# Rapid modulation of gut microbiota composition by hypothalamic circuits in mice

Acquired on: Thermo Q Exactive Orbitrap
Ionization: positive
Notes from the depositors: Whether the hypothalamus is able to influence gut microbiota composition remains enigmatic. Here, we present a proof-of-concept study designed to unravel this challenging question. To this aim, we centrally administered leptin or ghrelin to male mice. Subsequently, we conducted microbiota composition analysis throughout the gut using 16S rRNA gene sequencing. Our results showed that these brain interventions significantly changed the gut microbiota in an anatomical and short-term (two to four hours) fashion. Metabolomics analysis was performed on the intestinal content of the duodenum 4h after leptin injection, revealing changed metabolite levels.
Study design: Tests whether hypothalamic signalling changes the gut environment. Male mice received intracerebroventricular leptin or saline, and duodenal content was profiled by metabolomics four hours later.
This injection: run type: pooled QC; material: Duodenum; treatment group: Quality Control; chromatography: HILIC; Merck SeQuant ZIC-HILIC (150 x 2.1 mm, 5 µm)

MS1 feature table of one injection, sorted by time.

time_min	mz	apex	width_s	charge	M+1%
18.08	185.077	2.4e4	26	-	-
18.08	195.113	2.4e4	19	-	-
18.08	106.039	2.1e4	26	-	-
18.08	174.953	2.0e4	65	-	-
18.08	125.986	2.0e4	61	-	-
18.14	170.165	1.4e5	13	-	-
18.14	114.062	1.1e5	39	-	-
18.19	189.135	4.2e5	13	-	-
18.19	199.143	3.5e4	13	-	-
18.24	305.181	2.8e4	26	-	-
18.30	218.150	2.5e5	13	-	-
18.30	83.080	1.3e5	32	-	-
18.35	120.095	1.8e5	97	-	-
18.35	373.314	2.3e4	16	-	-
18.35	244.190	2.1e4	74	-	-
18.41	90.094	6.4e4	36	-	-
18.46	248.160	3.5e5	13	-	-
18.46	270.142	1.1e5	13	-	-
18.52	161.128	2.7e5	13	-	-
18.52	137.103	1.2e5	71	-	-
18.52	111.044	1.2e5	13	-	-
18.52	123.100	4.4e4	142	-	-
18.52	139.098	4.0e4	26	-	-
18.52	134.071	2.7e4	165	-	-
18.52	122.071	2.3e4	29	-	-
18.57	83.063	3.3e5	52	-	-
18.57	204.134	1.0e5	16	-	-
18.57	154.061	2.4e4	74	-	-
18.57	171.113	2.4e4	61	-	-
18.57	80.033	2.1e4	45	-	-
18.57	299.183	2.0e4	116	-	-
18.62	262.151	2.1e5	13	-	-
18.62	239.149	2.6e4	138	-	-
18.62	376.342	2.4e4	19	-	-
18.62	168.065	2.4e4	109	-	-
18.62	182.154	2.3e4	29	-	-
18.68	114.062	1.0e5	45	-	-
18.68	174.112	3.0e4	123	-	-
18.68	352.295	2.6e4	32	-	-
18.68	191.928	2.2e4	39	-	-
18.68	148.935	2.2e4	91	-	-
18.73	206.152	7.0e4	19	-	-
18.73	261.155	5.5e4	13	-	-
18.73	250.903	5.1e4	135	-	-
18.73	95.057	3.6e4	29	-	-
18.73	105.070	3.1e4	45	-	-
18.73	441.340	2.8e4	68	-	-
18.78	115.070	8.9e5	454	-	-
18.78	130.159	8.6e5	78	-	-
18.78	88.076	8.6e5	42	-	-
18.78	74.060	8.0e5	251	-	-
18.78	123.055	6.1e5	534	-	-
18.78	141.113	5.5e5	36	-	-
18.78	121.065	2.7e5	13	-	-
18.78	111.044	2.6e5	13	-	-
18.78	91.058	2.4e5	13	-	-
18.78	114.062	1.5e5	110	-	-
18.78	110.060	1.3e5	540	-	-
18.78	160.076	1.1e5	13	-	-
18.78	175.954	7.6e4	200	-	-
18.78	147.115	7.5e4	13	-	-
18.78	169.097	5.4e4	206	-	-
18.78	139.095	4.4e4	22	-	-
18.78	90.088	4.0e4	97	-	-
18.78	121.082	3.8e4	58	-	-
18.78	179.118	3.5e4	258	-	-
18.78	204.123	3.3e4	19	-	-
18.78	243.941	3.2e4	174	-	-
18.78	164.107	3.2e4	164	-	-
18.78	135.092	3.1e4	145	-	-
18.78	231.170	3.1e4	48	-	-
18.78	157.170	3.1e4	23	-	-
18.78	83.049	2.5e4	26	-	-
18.78	390.300	2.4e4	32	-	-
18.78	216.196	2.3e4	139	-	-
18.78	212.103	2.2e4	84	-	-
18.78	168.102	2.2e4	39	-	-
18.84	112.076	3.6e4	213	-	-
18.84	81.065	3.4e4	116	-	-
18.84	153.033	2.7e4	36	-	-
18.84	222.112	2.2e4	26	-	-
18.84	145.108	2.1e4	26	-	-
18.95	234.145	1.3e5	16	-	-
19.00	88.076	8.0e5	13	-	-
19.05	181.097	3.3e4	241	-	-
19.05	174.124	2.7e4	71	-	-
19.05	208.119	2.5e4	64	-	-
19.05	291.032	2.1e4	68	-	-
19.11	156.150	3.4e4	13	-	-
19.16	156.072	8.2e5	16	-	-
19.16	79.043	1.5e5	13	-	-
19.16	129.105	9.0e4	16	-	-
19.16	133.032	8.1e4	19	-	-
19.16	138.116	8.1e4	16	-	-
19.16	121.082	7.4e4	19	-	-
19.16	92.110	3.2e4	71	-	-
19.16	109.076	3.1e4	348	-	-
19.16	75.076	3.0e4	23	-	-
19.16	158.922	2.6e4	93	-	-
19.16	115.073	2.3e4	42	-	-
19.16	186.076	2.2e4	90	-	-
19.16	172.097	2.0e4	97	-	-
19.21	88.076	8.5e5	13	-	-
19.21	126.103	5.4e5	16	1	7
19.21	83.081	1.3e5	48	-	-
19.21	84.066	4.6e4	16	-	-
19.21	186.087	2.3e4	19	-	-
19.27	167.922	3.8e4	184	-	-
19.27	228.007	2.7e4	87	-	-
19.32	83.056	8.2e4	35	-	-
19.32	190.979	3.4e4	16	-	-
19.43	143.154	3.0e4	16	-	-
19.48	188.176	7.4e5	13	1	10
19.48	144.138	2.6e4	206	-	-
19.48	148.935	2.3e4	35	-	-
19.48	136.112	2.2e4	132	-	-
19.48	226.951	2.1e4	64	-	-
19.54	161.165	3.4e4	16	-	-
19.54	182.154	2.8e4	74	-	-
19.54	135.092	2.1e4	64	-	-
19.59	88.076	9.3e5	22	-	-
19.59	130.159	9.3e5	35	-	-
19.59	141.113	5.1e5	32	-	-
19.59	208.918	9.8e4	126	-	-
19.59	124.076	7.4e4	39	-	-
19.59	277.922	6.7e4	123	-	-
19.59	611.543	3.4e4	711	-	-
19.59	96.922	3.1e4	184	-	-
19.59	218.981	2.7e4	55	-	-
19.59	195.993	2.6e4	168	-	-
19.59	310.310	2.5e4	222	-	-
19.59	236.907	2.3e4	61	-	-
19.59	225.207	2.1e4	45	-	-
19.64	107.967	1.0e6	151	-	-
19.64	171.149	3.7e5	1018	-	-
19.64	192.944	2.4e5	187	-	-
19.64	123.941	2.3e5	200	-	-
19.64	69.045	1.6e5	640	-	-
19.64	372.310	9.4e4	659	-	-
19.64	638.571	5.7e4	659	1	49
19.64	114.034	4.6e4	84	-	-
19.64	267.962	3.8e4	74	-	-
19.64	134.063	2.8e4	450	-	-
19.64	441.340	2.5e4	235	-	-
19.64	174.953	2.5e4	84	-	-
19.64	189.102	2.3e4	55	-	-
19.64	183.113	2.0e4	67	-	-
19.70	90.977	1.3e5	210	-	-
19.70	199.917	3.7e4	184	-	-
19.70	95.063	3.3e4	61	-	-
19.70	134.966	2.7e4	19	-	-
19.70	139.915	2.5e4	90	-	-
19.70	109.072	2.2e4	32	-	-
19.75	141.113	4.6e5	16	-	-
19.75	135.003	6.3e4	203	-	-
19.75	230.186	2.3e4	35	-	-
19.80	131.129	2.0e5	16	-	-
19.80	85.076	2.2e4	26	-	-
19.91	112.039	2.0e4	68	-	-
19.96	94.053	3.3e5	122	-	-
19.96	80.948	1.1e5	203	-	-
19.96	83.081	1.1e5	16	-	-
19.96	232.912	2.4e4	23	-	-
19.96	198.004	2.2e4	61	-	-
20.02	88.076	9.0e5	16	-	-
20.02	79.990	5.3e5	138	-	-
20.02	141.113	5.0e5	13	-	-
20.02	148.993	4.2e5	187	-	-
20.02	165.925	1.0e5	187	-	-
20.02	230.915	3.9e4	145	-	-
20.02	293.895	3.6e4	158	-	-
20.02	181.899	3.4e4	181	-	-
20.02	393.296	3.1e4	42	-	-
20.02	150.091	3.1e4	200	-	-
20.02	105.070	3.0e4	125	-	-
20.02	195.005	2.8e4	194	-	-
20.02	137.107	2.8e4	138	-	-
20.02	234.956	2.6e4	58	-	-
20.02	257.934	2.6e4	84	-	-
20.02	113.107	2.4e4	23	-	-
20.02	222.112	2.4e4	48	-	-
20.02	216.196	2.2e4	128	-	-
20.02	282.119	2.0e4	26	-	-
20.07	83.063	3.6e5	45	-	-
20.07	188.176	2.2e5	16	-	-
20.07	83.040	1.4e5	77	-	-
20.07	126.091	4.3e4	219	-	-
20.07	250.972	3.5e4	206	-	-
20.07	191.928	2.3e4	58	-	-
20.07	136.087	2.0e4	26	-	-
20.13	103.123	5.0e4	13	-	-
20.18	168.102	2.5e4	51	-	-
20.23	83.080	1.3e5	93	-	-
20.23	114.099	4.2e4	190	-	-
20.23	134.045	2.0e4	26	-	-
20.29	88.076	8.7e5	61	-	-
20.29	141.113	5.1e5	96	-	-
20.29	124.076	8.1e4	187	-	-
20.29	173.043	2.5e4	26	-	-
20.29	142.061	2.4e4	116	-	-
20.29	192.138	2.3e4	23	-	-
20.29	174.112	2.2e4	160	-	-
20.29	189.102	2.2e4	74	-	-
20.34	181.988	1.7e5	22	-	-
20.34	196.004	5.5e4	19	-	-
20.34	208.119	2.8e4	193	-	-
20.34	77.036	2.8e4	132	-	-
20.34	165.112	2.4e4	280	-	-
20.34	438.321	2.3e4	64	-	-
20.34	85.076	2.2e4	45	-	-
20.34	305.912	2.2e4	51	-	-
20.34	110.027	2.1e4	58	-	-
20.39	130.159	8.5e5	29	-	-
20.39	118.066	4.7e5	13	-	-
20.39	123.085	1.8e5	634	-	-
20.39	151.096	1.6e5	679	-	-
20.39	168.123	1.5e5	618	-	-
20.39	268.980	1.1e5	74	-	-
20.39	129.092	5.8e4	16	-	-
20.39	426.321	5.2e4	35	-	-
20.39	200.023	4.9e4	32	-	-
20.39	159.149	4.7e4	16	-	-
20.39	149.074	4.6e4	35	-	-
20.39	213.123	4.2e4	113	-	-
20.39	295.226	3.6e4	74	-	-
20.39	635.543	3.6e4	383	-	-
20.39	192.077	3.5e4	71	-	-
20.39	662.570	3.3e4	396	-	-
20.39	156.102	3.2e4	35	-	-
20.39	190.107	3.1e4	29	-	-
20.39	183.945	3.1e4	61	-	-
20.39	180.087	2.9e4	141	-	-
20.39	237.006	2.9e4	32	-	-
20.39	140.107	2.9e4	541	-	-
20.39	121.069	2.8e4	83	-	-
20.39	186.076	2.7e4	54	-	-
20.39	174.160	2.6e4	16	-	-
20.39	174.124	2.5e4	74	-	-
20.39	288.921	2.5e4	51	-	-
20.39	295.941	2.5e4	64	-	-
20.39	227.139	2.4e4	23	-	-
20.39	124.039	2.4e4	444	-	-
20.39	152.118	2.3e4	48	-	-
20.39	251.185	2.2e4	90	-	-
20.39	183.088	2.2e4	22	-	-
20.39	85.061	2.1e4	35	-	-
20.39	154.123	2.1e4	29	-	-
20.45	181.028	7.1e5	42	1	7
20.45	227.034	1.5e5	42	-	-
20.45	186.007	8.3e4	42	-	-
20.45	213.018	7.3e4	35	-	-
20.45	251.990	7.1e4	54	-	-
20.45	323.931	3.1e4	26	-	-
20.45	142.976	3.1e4	29	-	-
20.45	241.049	3.0e4	38	-	-
20.45	134.071	2.6e4	32	-	-
20.45	128.143	2.6e4	232	-	-
20.45	185.023	2.5e4	22	-	-
20.45	227.045	2.5e4	19	-	-
20.45	339.903	2.3e4	39	-	-
20.45	216.159	2.2e4	26	-	-
20.50	125.986	2.7e5	39	-	-
20.50	102.034	1.4e5	35	-	-
20.50	122.547	1.1e5	35	-	-
20.50	210.964	9.8e4	64	-	-
20.50	140.001	7.3e4	39	-	-
20.50	241.961	6.1e4	64	-	-
20.50	329.933	3.5e4	42	-	-
20.50	142.097	3.4e4	103	-	-
20.55	208.039	5.6e5	35	1	7
20.55	225.029	4.5e5	51	1	8
20.55	193.974	3.5e5	51	-	-
20.55	184.003	3.1e5	51	-	-
20.55	83.041	1.1e5	64	-	-
20.55	186.019	9.8e4	51	-	-
20.55	296.970	9.0e4	22	-	-
20.55	139.018	8.3e4	38	-	-
20.55	171.006	6.4e4	32	-	-
20.55	313.960	6.3e4	29	-	-
20.55	237.924	5.2e4	58	-	-
20.55	244.035	5.0e4	54	-	-
20.55	203.009	4.8e4	54	-	-
20.55	222.998	4.4e4	61	-	-
20.55	96.057	4.1e4	83	-	-
20.55	198.010	3.1e4	38	-	-
20.55	83.070	2.8e4	39	-	-
20.55	218.984	2.8e4	42	-	-
20.55	424.305	2.7e4	190	-	-
20.55	226.165	2.5e4	77	-	-
20.55	168.010	2.5e4	26	-	-
20.55	264.025	2.4e4	35	-	-
20.55	285.912	2.3e4	74	-	-
20.55	154.061	2.2e4	61	-	-
20.55	373.314	2.0e4	93	-	-
20.61	220.934	8.1e4	48	-	-
20.61	207.989	6.9e4	45	-	-
20.61	312.942	6.2e4	51	-	-
20.61	129.139	5.5e4	16	-	-
20.61	222.055	4.4e4	48	-	-
20.61	255.944	3.5e4	19	-	-
20.61	224.971	3.0e4	61	-	-
20.61	302.914	2.6e4	61	-	-
20.61	310.986	2.3e4	16	-	-
20.66	200.034	2.4e4	32	-	-
20.82	227.954	2.8e4	77	-	-
20.82	72.044	2.3e4	167	-	-
20.88	114.069	1.9e5	29	-	-
20.88	81.025	3.2e4	90	-	-
20.88	231.170	2.3e4	22	-	-
20.88	182.154	2.2e4	45	-	-
20.88	208.133	2.1e4	16	-	-
20.93	144.138	2.4e4	216	-	-
20.98	182.139	2.5e4	245	-	-
20.98	154.123	2.2e4	22	-	-
21.04	130.159	8.4e5	35	-	-
21.04	186.087	2.4e4	151	-	-
21.04	93.065	2.1e4	29	-	-
21.14	81.042	8.7e4	141	-	-
21.20	82.048	5.5e5	42	-	-
21.20	324.289	2.7e4	170	-	-
21.20	353.268	2.3e4	35	-	-
21.30	89.079	4.9e4	537	-	-
21.30	202.180	2.3e4	103	-	-
21.36	104.071	1.1e6	171	-	-
21.36	122.084	6.7e5	48	-	-
21.36	76.039	6.5e5	35	-	-
21.36	150.058	5.4e5	184	-	-
21.36	61.029	2.9e5	90	-	-
21.36	146.060	2.5e4	29	-	-
21.36	424.305	2.3e4	93	-	-
21.36	147.115	2.3e4	77	-	-
21.36	115.123	2.1e4	26	-	-
21.46	116.071	9.3e5	13	-	-
21.46	369.263	2.5e4	148	-	-
21.52	142.123	1.0e5	293	-	-
21.52	154.061	2.1e4	51	-	-
21.62	215.980	2.9e4	148	-	-
21.62	164.920	2.5e4	193	-	-
21.62	142.026	2.3e4	42	-	-
21.62	132.987	2.2e4	84	-	-
21.62	216.006	2.2e4	91	-	-
21.62	165.088	2.1e4	87	-	-
21.73	376.295	2.3e4	103	-	-
21.73	203.971	2.3e4	71	-	-
21.73	183.965	2.1e4	35	-	-
21.78	88.076	9.3e5	81	-	-
21.78	130.159	9.2e5	52	-	-
21.78	89.107	6.5e5	19	1	5
21.78	72.081	4.8e5	119	1	5
21.78	209.946	1.5e5	382	-	-
21.78	83.081	1.3e5	55	-	-
21.78	610.540	8.2e4	515	-	-
21.78	388.305	4.5e4	366	-	-
21.78	126.128	3.2e4	428	-	-
21.78	236.907	3.0e4	90	-	-
21.78	95.063	3.0e4	29	-	-
21.78	191.928	2.2e4	61	-	-
21.78	184.108	2.1e4	91	-	-
21.78	138.043	2.0e4	22	-	-
21.84	82.048	4.9e5	32	-	-
21.94	136.112	2.6e4	77	-	-
21.94	85.061	2.3e4	109	-	-
21.94	168.102	2.2e4	16	-	-
22.00	61.040	2.2e5	68	-	-
22.00	117.066	4.3e4	110	-	-
22.00	138.116	2.2e4	36	-	-
22.05	79.990	5.0e5	71	-	-
22.05	110.027	2.4e4	184	-	-
22.05	182.154	2.3e4	158	-	-
22.11	239.149	2.7e4	190	-	-
22.11	393.297	2.4e4	49	-	-
22.11	222.112	2.2e4	55	-	-
22.11	164.930	2.1e4	55	-	-
22.16	114.062	7.7e4	26	-	-
22.16	81.065	3.5e4	39	-	-
22.16	143.118	3.2e4	537	-	-
22.16	154.123	2.2e4	39	-	-
22.16	195.113	2.2e4	26	-	-
22.16	171.113	2.1e4	55	-	-
22.21	182.092	2.4e4	113	-	-
22.27	192.102	3.4e4	155	-	-
22.27	231.170	2.9e4	23	-	-
22.27	227.139	2.7e4	32	-	-
22.27	149.074	2.6e4	78	-	-
22.27	168.065	2.4e4	177	-	-
22.27	180.087	2.3e4	58	-	-
22.27	211.108	2.2e4	68	-	-
22.27	139.095	2.2e4	49	-	-
22.27	230.186	2.1e4	87	-	-
22.27	166.080	2.1e4	65	-	-
22.32	118.066	2.1e5	19	-	-
22.32	292.227	2.7e4	45	-	-
22.32	202.144	2.5e4	380	-	-
22.32	156.102	2.3e4	100	-	-
22.32	208.133	2.2e4	71	-	-
22.32	121.083	2.0e4	42	-	-
22.38	215.139	6.4e4	29	-	-
22.38	204.123	2.3e4	74	-	-
22.38	122.071	2.1e4	23	-	-
22.38	138.043	2.1e4	23	-	-
